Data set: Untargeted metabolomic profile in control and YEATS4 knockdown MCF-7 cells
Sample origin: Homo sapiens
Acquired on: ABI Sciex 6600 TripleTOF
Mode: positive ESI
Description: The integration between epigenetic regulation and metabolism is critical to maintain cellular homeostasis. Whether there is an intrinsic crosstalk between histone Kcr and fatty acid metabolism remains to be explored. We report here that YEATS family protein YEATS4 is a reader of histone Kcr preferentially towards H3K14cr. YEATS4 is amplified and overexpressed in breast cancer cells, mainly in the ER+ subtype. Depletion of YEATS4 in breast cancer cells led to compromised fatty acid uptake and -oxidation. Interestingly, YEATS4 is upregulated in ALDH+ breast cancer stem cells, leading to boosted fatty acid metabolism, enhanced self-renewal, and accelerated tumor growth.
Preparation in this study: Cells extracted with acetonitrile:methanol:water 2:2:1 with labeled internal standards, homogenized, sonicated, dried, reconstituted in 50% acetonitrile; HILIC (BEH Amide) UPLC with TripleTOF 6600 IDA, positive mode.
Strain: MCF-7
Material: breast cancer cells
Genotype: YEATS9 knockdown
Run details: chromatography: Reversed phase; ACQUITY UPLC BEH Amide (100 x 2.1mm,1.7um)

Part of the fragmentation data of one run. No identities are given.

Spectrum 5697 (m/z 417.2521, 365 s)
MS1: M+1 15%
• 86.100|4
• 101.065|4
• 104.112|7
• 160.140|100
• 343.099|4

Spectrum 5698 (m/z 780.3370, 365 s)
• 160.140|8
• 188.995|4
• 369.203|6
• 379.194|4
• 464.159|4
• 522.245|4
• 523.222|100
• 537.234|4
• 780.326|25

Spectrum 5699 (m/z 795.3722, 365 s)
• 104.109|7
• 280.103|12
• 281.109|6
• 537.218|43
• 538.222|100

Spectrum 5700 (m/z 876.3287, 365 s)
• 280.103|5
• 537.221|27
• 538.222|59
• 713.196|5
• 794.332|4
• 795.335|100

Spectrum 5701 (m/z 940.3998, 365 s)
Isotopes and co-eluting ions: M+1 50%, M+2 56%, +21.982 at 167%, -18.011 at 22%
• 104.111|4
• 683.289|5
• 735.252|10
• 794.321|100
• 795.327|4
• 802.318|4
• 940.404|27

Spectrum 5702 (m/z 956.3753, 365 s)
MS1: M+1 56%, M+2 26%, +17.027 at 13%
• 104.112|2
• 167.806|1
• 258.118|1
• 442.133|1
• 494.112|1
• 537.221|4
• 539.168|1
• 699.254|10
• 707.185|5
• 751.245|10
• 794.325|8
• 810.303|14
• 940.404|5
• 956.378|100

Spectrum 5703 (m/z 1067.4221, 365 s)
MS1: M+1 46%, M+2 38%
• 296.077|5
• 553.185|9
• 810.311|85
• 956.370|7
• 1067.416|100

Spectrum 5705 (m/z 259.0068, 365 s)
• 60.084|6
• 61.087|4
• 86.099|11
• 87.103|21
• 98.987|4
• 104.112|51
• 105.114|100
• 125.005|44
• 126.008|11
• 166.070|4
• 167.073|6
• 184.081|6
• 185.086|11

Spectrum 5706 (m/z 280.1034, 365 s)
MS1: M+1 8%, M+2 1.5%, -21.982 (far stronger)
• 86.099|24
• 104.111|89
• 105.114|7
• 125.003|6
• 221.028|100

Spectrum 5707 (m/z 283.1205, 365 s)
• 60.083|14
• 71.075|5
• 86.099|61
• 98.986|4
• 100.047|17
• 104.111|71
• 125.003|24
• 166.069|16
• 176.997|4
• 184.078|11
• 206.034|14
• 221.028|100
• 235.095|4
• 265.110|15

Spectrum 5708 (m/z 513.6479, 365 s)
• 86.096|100
• 87.094|50
• 100.049|50
• 104.120|50
• 125.003|50
• 159.877|50
• 160.926|50
• 166.067|50
• 176.838|50
• 184.081|50
• 199.993|50
• 221.024|50
• 258.112|50
• 280.103|100

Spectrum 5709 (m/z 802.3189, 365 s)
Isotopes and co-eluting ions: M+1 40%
• 104.109|5
• 258.118|3
• 280.101|7
• 296.074|16
• 361.232|3
• 369.212|3
• 427.043|3
• 486.129|10
• 537.215|12
• 545.212|51
• 553.189|21
• 794.337|27
• 795.339|5
• 802.322|100

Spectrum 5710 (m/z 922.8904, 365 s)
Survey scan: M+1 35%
• 537.218|23
• 538.228|4
• 545.202|7
• 794.321|100
• 795.323|12
• 802.314|9
• 810.319|5

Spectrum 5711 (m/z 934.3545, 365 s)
• 104.112|10
• 111.854|10
• 248.169|5
• 249.024|5
• 252.996|5
• 348.698|10
• 537.215|15
• 556.582|10
• 677.226|39
• 794.333|37
• 802.282|10
• 810.311|10
• 818.284|10
• 934.341|100

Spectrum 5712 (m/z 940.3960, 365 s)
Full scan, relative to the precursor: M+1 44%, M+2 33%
• 104.111|7
• 683.270|4
• 735.245|5
• 794.317|100
• 940.400|29

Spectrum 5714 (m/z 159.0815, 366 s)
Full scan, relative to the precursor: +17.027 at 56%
• 43.056|4
• 68.053|5
• 70.068|100
• 113.078|5

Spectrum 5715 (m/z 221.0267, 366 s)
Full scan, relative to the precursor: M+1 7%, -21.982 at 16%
• 43.904|50
• 59.072|50
• 68.049|50
• 70.069|100
• 73.961|50
• 86.096|100
• 87.048|100
• 102.970|50
• 104.115|50
• 112.999|50
• 114.056|100
• 124.009|100
• 125.005|50
• 162.950|100

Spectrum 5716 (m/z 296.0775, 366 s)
• 60.083|3
• 86.099|37
• 104.109|100
• 237.000|7

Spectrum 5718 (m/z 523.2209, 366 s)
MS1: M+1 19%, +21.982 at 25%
• 86.099|18
• 104.108|39
• 176.041|6
• 240.108|32
• 248.080|6
• 258.123|6
• 259.129|6
• 266.107|46
• 280.099|14
• 310.137|100
• 355.202|8
• 369.203|19
• 464.153|49
• 523.216|70

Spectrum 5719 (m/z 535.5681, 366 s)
• 86.095|16
• 104.108|95
• 105.113|16
• 147.070|33
• 149.045|16
• 266.109|33
• 280.099|82
• 281.064|66
• 310.127|100
• 369.236|33
• 415.055|66
• 464.138|66
• 503.137|33
• 523.245|66

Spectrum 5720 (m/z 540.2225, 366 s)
• 86.096|12
• 104.111|31
• 105.113|17
• 106.115|12
• 221.030|17
• 222.034|12
• 223.028|29
• 265.113|17
• 280.103|100
• 281.099|67
• 282.104|93
• 283.117|62
• 522.213|17
• 540.225|29

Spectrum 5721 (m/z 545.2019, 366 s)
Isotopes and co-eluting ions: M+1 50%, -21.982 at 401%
• 86.102|9
• 104.109|79
• 221.026|6
• 237.002|9
• 280.101|85
• 281.094|6
• 282.106|12
• 296.079|56
• 310.132|9
• 369.206|9
• 427.057|100
• 486.125|85
• 537.208|28
• 545.205|24

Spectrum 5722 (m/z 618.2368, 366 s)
• 104.109|100
• 221.032|25
• 258.121|37
• 280.099|90
• 281.102|9
• 296.084|9
• 343.076|9
• 361.104|23
• 368.216|14
• 427.051|18
• 442.136|9
• 450.079|14
• 522.220|44
• 537.224|18

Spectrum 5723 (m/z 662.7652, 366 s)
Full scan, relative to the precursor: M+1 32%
• 104.109|36
• 258.118|5
• 272.143|5
• 280.103|7
• 297.076|5
• 361.093|5
• 362.138|5
• 508.111|5
• 534.209|100
• 534.709|16
• 567.195|5
• 568.086|5
• 662.759|7

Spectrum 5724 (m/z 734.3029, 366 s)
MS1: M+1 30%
• 104.108|12
• 280.101|38
• 361.230|4
• 477.187|22
• 537.215|100
• 545.185|3
• 734.300|29

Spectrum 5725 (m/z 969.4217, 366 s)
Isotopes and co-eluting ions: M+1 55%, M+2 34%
• 104.108|6
• 280.103|16
• 477.181|8
• 537.218|45
• 545.192|4
• 712.307|7
• 734.300|16
• 735.234|6
• 794.325|100
• 969.431|52

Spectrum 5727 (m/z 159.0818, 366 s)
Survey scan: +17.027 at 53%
• 43.055|5
• 68.052|5
• 70.067|100
• 113.076|3

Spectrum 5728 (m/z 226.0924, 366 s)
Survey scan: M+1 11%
• 44.051|3
• 45.034|3
• 60.085|5
• 70.068|12
• 71.074|20
• 86.098|100
• 96.011|5
• 98.986|17
• 104.111|12
• 122.986|13
• 124.011|16
• 125.003|38
• 166.067|50
• 167.015|28

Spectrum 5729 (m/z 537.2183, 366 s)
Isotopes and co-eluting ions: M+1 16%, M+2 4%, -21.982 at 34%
• 104.111|12
• 221.028|8
• 280.103|100
• 537.218|4

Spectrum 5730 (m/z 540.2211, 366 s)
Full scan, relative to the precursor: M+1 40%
• 104.111|8
• 221.028|11
• 280.103|100
• 537.228|5

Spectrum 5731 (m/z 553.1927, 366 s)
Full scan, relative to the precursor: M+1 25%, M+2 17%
• 104.110|12
• 237.002|8
• 296.077|100

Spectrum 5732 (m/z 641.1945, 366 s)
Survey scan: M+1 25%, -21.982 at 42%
• 86.099|7
• 104.112|19
• 237.004|7
• 280.101|26
• 296.079|100
• 325.003|11
• 369.225|4
• 382.878|4
• 384.078|78
• 427.057|4
• 486.126|10
• 545.209|33
• 605.184|4
• 641.197|10

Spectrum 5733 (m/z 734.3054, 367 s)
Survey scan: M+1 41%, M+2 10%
• 104.111|16
• 280.101|39
• 384.087|3
• 477.190|23
• 537.218|100
• 545.179|4

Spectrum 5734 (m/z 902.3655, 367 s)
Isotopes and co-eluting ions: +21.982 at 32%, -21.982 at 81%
• 104.107|10
• 207.162|3
• 221.024|13
• 280.103|48
• 361.227|6
• 448.162|10
• 477.190|16
• 488.437|6
• 536.570|6
• 537.218|100
• 645.257|10
• 705.277|42
• 734.293|43
• 902.371|40

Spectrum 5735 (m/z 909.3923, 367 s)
• 170.851|3
• 173.135|3
• 199.201|3
• 280.106|7
• 296.084|7
• 477.181|10
• 537.231|10
• 559.201|7
• 631.208|7
• 675.201|7
• 705.284|7
• 734.293|100
• 902.380|10
• 909.406|57

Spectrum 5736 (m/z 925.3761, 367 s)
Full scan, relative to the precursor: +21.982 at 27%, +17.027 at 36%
• 104.111|15
• 280.099|15
• 403.481|15
• 537.212|15
• 559.178|15
• 636.653|15
• 647.164|55
• 668.266|38
• 691.221|15
• 728.280|38
• 734.300|42
• 750.259|100
• 866.145|15
• 909.401|23

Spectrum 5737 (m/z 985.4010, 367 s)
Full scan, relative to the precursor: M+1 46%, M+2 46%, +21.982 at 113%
• 104.110|80
• 171.073|20
• 185.953|20
• 201.213|20
• 204.221|20
• 208.247|40
• 212.241|20
• 230.889|20
• 245.275|20
• 250.922|20
• 564.745|40
• 728.299|40
• 751.241|60
• 925.385|100

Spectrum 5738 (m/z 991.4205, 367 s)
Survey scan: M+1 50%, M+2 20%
• 104.110|7
• 280.108|7
• 304.976|7
• 361.235|7
• 451.363|7
• 537.212|18
• 545.186|7
• 580.608|7
• 734.293|31
• 794.329|97
• 802.290|11
• 816.327|7
• 985.424|11
• 991.429|100

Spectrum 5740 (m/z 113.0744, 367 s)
• 41.042|8
• 42.038|25
• 43.054|8
• 44.015|7
• 46.971|7
• 52.020|8
• 66.058|8
• 68.056|16
• 69.048|16
• 70.067|100
• 80.039|8
• 81.052|8
• 85.906|8
• 96.059|8

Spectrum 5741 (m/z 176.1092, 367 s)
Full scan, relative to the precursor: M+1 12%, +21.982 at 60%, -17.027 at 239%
• 70.068|100
• 113.075|14

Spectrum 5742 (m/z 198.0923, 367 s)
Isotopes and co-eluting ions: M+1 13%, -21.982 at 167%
• 70.068|100
• 98.979|3
• 113.075|21

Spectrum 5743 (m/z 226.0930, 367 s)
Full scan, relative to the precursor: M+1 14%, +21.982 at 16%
• 43.019|7
• 45.034|8
• 56.967|5
• 60.081|10
• 71.076|18
• 86.098|100
• 96.012|7
• 98.990|8
• 104.111|12
• 122.988|19
• 124.011|35
• 125.007|56
• 166.070|48
• 167.015|53

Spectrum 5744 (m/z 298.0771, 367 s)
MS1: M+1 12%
• 40.962|76
• 58.069|6
• 60.086|8
• 71.074|6
• 86.099|61
• 87.103|6
• 104.111|100
• 106.115|6
• 136.062|8
• 193.121|8
• 234.126|6
• 239.001|11
• 239.127|6

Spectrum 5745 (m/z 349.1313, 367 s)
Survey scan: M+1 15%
• 76.023|20
• 84.048|42
• 130.055|58
• 142.036|79
• 144.016|5
• 162.026|10
• 170.031|36
• 171.083|100
• 188.050|6
• 199.062|9
• 227.056|14
• 229.071|14
• 245.066|25
• 349.131|7

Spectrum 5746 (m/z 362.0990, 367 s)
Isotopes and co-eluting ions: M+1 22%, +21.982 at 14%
• 60.082|10
• 71.075|7
• 86.099|100
• 104.111|21
• 125.003|21
• 166.069|33
• 179.020|13
• 184.081|23
• 228.983|15
• 266.109|28
• 267.002|28
• 285.010|39
• 344.087|62
• 362.101|46

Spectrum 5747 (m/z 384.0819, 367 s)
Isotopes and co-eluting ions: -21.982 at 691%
• 71.076|3
• 86.098|16
• 125.007|5
• 146.989|3
• 166.072|6
• 179.026|3
• 184.078|6
• 258.119|5
• 265.111|5
• 266.999|5
• 285.005|6
• 325.003|100
• 344.089|8
• 362.109|7

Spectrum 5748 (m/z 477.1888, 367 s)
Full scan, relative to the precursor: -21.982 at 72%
• 86.099|4
• 104.110|25
• 221.024|34
• 280.103|100

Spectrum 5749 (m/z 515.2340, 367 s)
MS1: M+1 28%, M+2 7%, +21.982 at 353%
• 104.110|28
• 258.121|100
• 280.096|3

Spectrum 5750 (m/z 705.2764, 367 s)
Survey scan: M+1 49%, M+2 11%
• 104.107|14
• 184.080|3
• 221.787|3
• 258.119|100
• 269.896|3
• 272.131|3
• 280.103|25
• 354.675|3
• 448.156|32
• 456.095|5
• 515.239|5
• 537.221|21
• 545.169|5
• 705.281|26

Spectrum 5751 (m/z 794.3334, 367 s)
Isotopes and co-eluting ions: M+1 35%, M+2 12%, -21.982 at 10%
• 104.111|6
• 272.124|2
• 280.101|17
• 361.224|4
• 448.162|4
• 456.101|2
• 537.218|68
• 538.209|2
• 705.266|3
• 734.304|2
• 794.329|100

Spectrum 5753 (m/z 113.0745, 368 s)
• 41.043|10
• 41.988|8
• 43.055|30
• 46.938|8
• 54.034|8
• 55.907|8
• 56.051|8
• 61.919|10
• 68.059|10
• 70.066|100
• 80.053|20
• 84.088|10
• 86.062|20
• 96.051|10

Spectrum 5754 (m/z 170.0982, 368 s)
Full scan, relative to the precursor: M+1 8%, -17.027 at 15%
• 56.050|6
• 68.051|6
• 81.045|8
• 83.062|58
• 95.064|5
• 96.072|28
• 97.077|11
• 107.064|4
• 109.077|13
• 124.091|100

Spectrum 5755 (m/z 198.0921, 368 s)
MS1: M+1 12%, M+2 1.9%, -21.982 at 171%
• 54.989|8
• 56.051|17
• 56.962|8
• 71.957|8
• 81.048|25
• 83.063|33
• 96.070|25
• 97.001|17
• 98.978|100
• 109.077|17
• 124.091|57
• 138.060|25
• 153.067|84
• 181.072|17

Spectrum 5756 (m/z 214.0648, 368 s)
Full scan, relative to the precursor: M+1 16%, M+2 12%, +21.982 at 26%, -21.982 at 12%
• 56.966|20
• 62.066|20
• 67.983|40
• 70.070|40
• 71.074|20
• 72.953|20
• 78.015|20
• 83.063|40
• 84.084|20
• 95.063|40
• 97.996|20
• 124.011|40
• 151.021|40
• 153.036|100

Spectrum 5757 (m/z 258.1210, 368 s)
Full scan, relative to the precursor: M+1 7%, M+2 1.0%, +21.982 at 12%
• 60.083|7
• 86.099|27
• 104.111|100
• 125.003|37
• 166.068|6
• 184.079|12

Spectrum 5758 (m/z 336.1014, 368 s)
• 60.083|6
• 71.074|3
• 86.099|30
• 98.987|4
• 104.111|100
• 125.005|34
• 166.068|11
• 184.079|16
• 184.969|4

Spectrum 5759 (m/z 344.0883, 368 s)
• 70.066|100
• 84.046|33
• 86.100|49
• 98.983|82
• 104.112|33
• 116.076|49
• 153.069|49
• 184.971|33
• 198.092|82
• 199.118|33
• 212.088|33
• 228.981|33
• 285.017|49
• 327.083|65

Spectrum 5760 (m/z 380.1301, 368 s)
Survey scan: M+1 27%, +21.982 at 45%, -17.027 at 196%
• 76.024|28
• 84.048|17
• 112.044|8
• 114.042|12
• 116.017|12
• 130.039|12
• 131.057|12
• 148.048|83
• 162.026|30
• 176.048|12
• 179.056|30
• 216.075|12
• 233.067|100
• 234.088|21

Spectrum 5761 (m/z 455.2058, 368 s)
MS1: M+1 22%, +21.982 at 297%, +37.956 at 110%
• 86.099|4
• 104.111|20
• 221.026|42
• 280.103|100

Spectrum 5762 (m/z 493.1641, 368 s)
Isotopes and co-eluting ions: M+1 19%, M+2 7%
• 86.100|3
• 104.111|48
• 221.028|14
• 237.004|30
• 280.103|46
• 296.072|100

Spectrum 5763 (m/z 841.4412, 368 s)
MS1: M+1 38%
• 104.109|1
• 236.997|1
• 296.077|1
• 841.440|100

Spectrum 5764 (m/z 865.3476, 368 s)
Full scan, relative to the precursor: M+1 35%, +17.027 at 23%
• 280.108|7
• 296.069|4
• 587.142|4
• 668.262|7
• 690.242|4
• 841.440|100
• 846.634|4

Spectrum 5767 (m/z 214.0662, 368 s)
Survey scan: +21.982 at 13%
• 40.943|33
• 55.009|33
• 56.968|33
• 70.064|67
• 71.062|33
• 72.065|33
• 72.960|33
• 75.891|33
• 84.044|67
• 85.939|67
• 95.064|100
• 124.009|67
• 153.040|67
• 155.087|67

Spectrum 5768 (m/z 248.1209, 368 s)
• 44.945|5
• 59.073|5
• 60.081|14
• 70.071|5
• 71.077|5
• 72.044|5
• 85.029|100
• 86.098|14
• 102.089|5
• 110.061|5
• 113.027|5
• 117.042|5
• 144.105|18
• 188.999|9

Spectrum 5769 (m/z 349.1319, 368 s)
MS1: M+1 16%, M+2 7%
• 76.022|19
• 84.046|52
• 130.053|74
• 142.036|96
• 144.016|8
• 153.073|10
• 154.057|8
• 162.031|8
• 170.033|46
• 171.081|100
• 199.062|10
• 227.054|10
• 245.070|27
• 349.131|11

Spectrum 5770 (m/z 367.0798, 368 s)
• 70.066|21
• 130.056|16
• 142.039|29
• 154.982|44
• 155.089|16
• 166.000|21
• 168.010|47
• 170.035|16
• 171.079|34
• 176.147|21
• 178.986|21
• 181.992|100
• 213.129|16
• 323.085|21

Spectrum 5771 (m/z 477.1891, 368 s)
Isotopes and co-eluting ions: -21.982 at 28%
• 86.099|5
• 104.111|19
• 221.026|37
• 280.103|100

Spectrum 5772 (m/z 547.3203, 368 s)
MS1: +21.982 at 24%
• 70.953|5
• 86.103|5
• 104.109|22
• 115.988|5
• 126.121|5
• 127.094|5
• 136.148|5
• 155.086|11
• 221.028|38
• 280.106|100
• 294.164|11
• 296.079|16
• 337.213|11
• 400.261|11

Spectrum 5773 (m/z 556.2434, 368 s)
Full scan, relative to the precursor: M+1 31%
• 40.042|4
• 122.075|9
• 191.045|9
• 220.066|9
• 249.135|13
• 283.132|9
• 298.082|9
• 359.104|18
• 388.143|9
• 427.194|54
• 463.194|9
• 538.248|13
• 547.327|13
• 556.237|100

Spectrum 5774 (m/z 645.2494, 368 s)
• 49.040|5
• 104.109|10
• 120.061|5
• 126.054|5
• 132.147|5
• 148.962|5
• 231.128|10
• 280.101|100
• 427.202|10
• 448.167|73
• 477.209|10
• 499.129|10
• 556.237|10
• 645.246|14

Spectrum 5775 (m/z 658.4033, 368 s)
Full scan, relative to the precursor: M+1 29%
• 59.003|2
• 104.107|3
• 226.164|5
• 244.169|19
• 258.127|3
• 280.099|6
• 302.146|6
• 310.152|3
• 357.260|3
• 415.218|3
• 448.158|5
• 456.332|6
• 504.295|3
• 658.399|100

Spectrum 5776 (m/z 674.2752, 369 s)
• 50.080|5
• 104.112|16
• 198.941|5
• 216.854|5
• 220.068|11
• 221.019|5
• 221.140|5
• 243.024|5
• 258.118|16
• 280.106|98
• 477.190|100
• 499.110|16
• 504.314|11
• 658.403|66

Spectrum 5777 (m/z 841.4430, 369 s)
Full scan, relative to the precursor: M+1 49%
• 194.169|1
• 258.114|1
• 280.106|1
• 477.181|1
• 504.964|1
• 674.358|1
• 779.458|1
• 838.858|1
• 841.440|100

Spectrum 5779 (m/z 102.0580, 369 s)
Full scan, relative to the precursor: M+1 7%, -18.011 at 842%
• 41.043|29
• 42.038|29
• 43.020|14
• 43.920|12
• 46.029|14
• 55.022|14
• 56.049|100
• 57.029|14
• 58.070|29
• 59.074|14
• 60.050|14
• 61.031|14
• 68.071|14
• 87.071|14

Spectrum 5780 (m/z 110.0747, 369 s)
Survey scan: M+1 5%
• 42.034|6
• 43.044|3
• 46.069|3
• 54.037|8
• 56.050|100
• 66.036|27
• 68.049|3
• 69.048|5
• 81.047|19
• 82.055|20
• 83.060|49
• 93.047|34
• 110.073|15

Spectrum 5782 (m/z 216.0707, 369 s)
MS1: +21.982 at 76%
• 44.051|100
• 98.986|7

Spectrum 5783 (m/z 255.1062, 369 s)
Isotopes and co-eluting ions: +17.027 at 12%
• 45.033|4
• 55.022|5
• 57.037|5
• 69.035|4
• 73.029|4
• 80.054|4
• 84.044|5
• 106.030|8
• 123.058|100
• 153.040|7
• 192.041|4
• 238.046|4

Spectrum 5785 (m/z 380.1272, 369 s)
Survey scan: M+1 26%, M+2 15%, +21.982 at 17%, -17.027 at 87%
• 58.996|10
• 76.022|58
• 84.046|20
• 116.018|15
• 130.036|25
• 145.062|15
• 148.048|53
• 162.026|62
• 169.065|15
• 176.043|25
• 179.054|29
• 189.040|15
• 233.065|100
• 234.092|20

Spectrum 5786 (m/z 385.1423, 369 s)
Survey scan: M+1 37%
• 70.066|7
• 88.024|26
• 97.029|7
• 130.037|7
• 134.032|100
• 136.062|100
• 162.029|7
• 231.162|7
• 266.102|26
• 270.143|7
• 308.054|11
• 326.009|22
• 367.133|7
• 385.148|7

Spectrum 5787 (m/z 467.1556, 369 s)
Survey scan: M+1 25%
• 53.074|1
• 70.067|1
• 88.023|2
• 110.076|2
• 119.029|1
• 128.115|1
• 134.032|3
• 136.069|4
• 155.031|1
• 203.066|3
• 287.083|6
• 335.111|8
• 406.017|2
• 467.159|100

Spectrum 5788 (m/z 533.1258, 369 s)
• 79.990|3
• 86.099|10
• 104.110|16
• 112.089|3
• 120.075|3
• 143.024|3
• 161.795|3
• 221.024|13
• 237.004|10
• 276.000|6
• 280.106|70
• 296.077|100
• 335.100|6
• 467.153|35

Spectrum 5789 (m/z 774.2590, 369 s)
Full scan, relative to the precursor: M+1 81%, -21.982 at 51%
• 167.888|9
• 179.926|9
• 184.083|9
• 198.092|9
• 212.206|9
• 223.124|9
• 226.972|9
• 257.200|9
• 280.110|34
• 296.086|17
• 361.222|17
• 517.145|34
• 537.221|26
• 774.257|100

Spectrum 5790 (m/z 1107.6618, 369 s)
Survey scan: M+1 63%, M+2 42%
• 118.109|4
• 134.872|4
• 175.009|4
• 178.826|4
• 204.806|7
• 227.230|4
• 245.182|4
• 316.136|7
• 537.215|7
• 687.933|7
• 700.288|7
• 774.276|7
• 778.200|7
• 1107.648|100

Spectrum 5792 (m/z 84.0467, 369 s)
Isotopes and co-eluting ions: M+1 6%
• 41.041|87
• 42.036|34
• 43.019|17
• 44.015|8
• 46.987|7
• 47.983|7
• 50.929|7
• 51.911|7
• 53.999|7
• 55.020|7
• 56.052|100
• 56.998|7
• 67.038|17
• 84.048|91

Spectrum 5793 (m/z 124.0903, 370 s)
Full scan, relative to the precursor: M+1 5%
• 42.035|100

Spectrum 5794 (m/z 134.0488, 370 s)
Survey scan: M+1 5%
• 43.019|48
• 44.051|9
• 46.029|26
• 56.052|9
• 64.931|18
• 68.030|9
• 69.061|9
• 70.030|60
• 71.067|9
• 71.891|9
• 74.023|100
• 75.028|9
• 77.036|9
• 88.041|18

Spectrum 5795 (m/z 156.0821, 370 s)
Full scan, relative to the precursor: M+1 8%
• 56.050|9
• 68.051|3
• 81.047|6
• 82.054|15
• 83.063|64
• 93.047|37
• 95.063|9
• 110.075|100

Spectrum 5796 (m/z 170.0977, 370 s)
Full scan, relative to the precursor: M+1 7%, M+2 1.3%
• 56.050|12
• 68.051|10
• 80.050|4
• 81.045|12
• 82.055|5
• 83.062|83
• 93.047|11
• 95.063|12
• 96.072|37
• 97.077|15
• 109.079|18
• 110.075|24
• 124.091|100
• 125.074|4

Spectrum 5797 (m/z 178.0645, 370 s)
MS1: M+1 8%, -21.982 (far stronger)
• 43.017|9
• 56.050|6
• 68.050|6
• 70.067|100
• 71.070|12
• 72.073|9
• 74.029|12
• 76.029|6
• 83.063|24
• 90.044|9
• 95.065|15
• 96.066|12
• 113.075|9
• 124.088|36

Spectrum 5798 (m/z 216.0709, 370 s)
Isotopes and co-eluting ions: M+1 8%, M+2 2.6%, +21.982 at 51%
• 44.051|100
• 98.986|4

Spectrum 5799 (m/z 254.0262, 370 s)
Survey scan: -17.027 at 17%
• 41.043|12
• 43.020|12
• 44.051|89
• 59.051|12
• 62.062|23
• 63.912|12
• 70.064|23
• 78.919|12
• 83.980|12
• 87.042|12
• 98.987|100
• 118.923|35
• 136.934|64
• 161.967|66
